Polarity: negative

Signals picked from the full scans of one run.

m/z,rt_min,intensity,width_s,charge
708.095,5.78,2.5e1,6,-
762.019,5.78,1.3e1,4,-
199.094,5.78,1.1e1,5,-
746.305,5.79,2.1e1,4,-
594.090,5.79,1.2e1,6,-
535.302,5.80,1.8e1,6,-
757.228,5.81,2.6e1,5,-
723.390,5.83,1.9e1,2,-
115.922,5.84,1.6e1,5,-
758.248,5.84,1.4e1,4,-
576.250,5.84,1.2e1,6,-
521.331,5.85,6.2e1,4,-
223.055,5.85,2.8e1,2,-
678.135,5.85,1.7e1,5,-
767.381,5.85,1.5e1,4,-
565.346,5.85,1.4e1,5,-
179.104,5.86,2.9e1,5,-
466.102,5.86,2.5e1,5,-
809.294,5.86,1.8e1,3,-
757.246,5.87,2.9e1,4,-
546.108,5.87,2.9e1,4,-
517.288,5.87,1.2e1,9,-
523.341,5.88,4.5e1,5,-
825.312,5.88,1.4e1,2,-
427.157,5.89,4.8e1,5,-
621.328,5.89,2.4e1,7,-
765.383,5.91,1.8e1,5,-
519.309,5.92,9.1e1,6,1
521.332,5.93,5.4e1,3,-
645.237,5.93,1.3e1,3,-
591.017,5.94,2.6e1,7,-
529.025,5.94,6.0e1,5,-
532.033,5.94,4.6e1,10,-
481.116,5.94,4.3e1,8,-
624.994,5.94,1.4e1,4,-
518.086,5.95,3.2e1,4,-
701.974,5.95,1.5e1,3,-
578.016,5.96,9.4e1,6,-
1312.464,5.96,7.2e1,5,-
1045.119,5.96,3.1e1,5,-
1186.426,5.96,2.7e1,5,-
1436.402,5.96,2.4e1,5,-
582.017,5.96,1.7e1,5,-
638.165,5.96,1.5e1,5,-
521.018,5.97,7.5e1,5,-
615.969,5.97,7.5e1,4,-
428.102,5.97,7.3e1,4,-
993.181,5.97,7.2e1,7,-
600.975,5.97,5.9e1,6,-
992.177,5.97,5.2e1,5,-
1042.106,5.97,4.8e1,6,-
1491.254,5.97,4.7e1,6,-
602.976,5.97,4.7e1,4,-
1497.283,5.97,3.8e1,3,-
932.237,5.97,3.4e1,5,-
168.838,5.97,2.6e1,5,-
1021.120,5.97,2.2e1,4,-
420.047,5.97,2.0e1,4,-
1085.429,5.97,1.8e1,4,-
1053.118,5.98,8.3e1,6,1
1454.319,5.98,8.0e1,4,-
1492.256,5.98,7.9e1,5,1
444.102,5.98,6.6e1,5,-
523.018,5.98,5.9e1,4,-
1019.142,5.98,5.9e1,6,-
259.014,5.98,5.8e1,5,-
1018.135,5.98,5.1e1,5,-
1002.160,5.98,5.0e1,2,-
1033.189,5.98,4.9e1,4,-
1057.124,5.98,4.3e1,2,-
1105.085,5.98,4.2e1,5,-
152.894,5.98,4.2e1,7,-
1048.144,5.98,3.9e1,4,-
984.262,5.98,3.7e1,5,-
1482.305,5.98,3.6e1,5,-
115.920,5.98,3.1e1,8,-
1086.109,5.98,2.7e1,3,-
1286.378,5.98,2.2e1,3,-
1094.363,5.98,2.1e1,4,-
586.029,5.98,2.1e1,4,-
477.661,5.98,2.0e1,3,-
1021.160,5.98,1.9e1,5,-
1504.241,5.98,1.6e1,6,-
362.023,5.98,1.5e1,3,-
194.851,5.98,1.5e1,7,-
1051.113,5.99,8.9e1,5,-
521.025,5.99,7.6e1,5,-
957.216,5.99,6.8e1,5,-
571.033,5.99,5.6e1,5,-
290.980,5.99,5.1e1,4,-
474.095,5.99,4.7e1,6,-
1499.244,5.99,4.6e1,3,1
397.978,5.99,4.4e1,5,-
1105.106,5.99,4.3e1,5,-
1052.138,5.99,4.2e1,4,-
462.102,5.99,4.1e1,5,-
137.009,5.99,4.0e1,30,-
508.086,5.99,3.6e1,5,-
626.984,5.99,3.4e1,3,-
1017.149,6.00,7.5e1,4,-
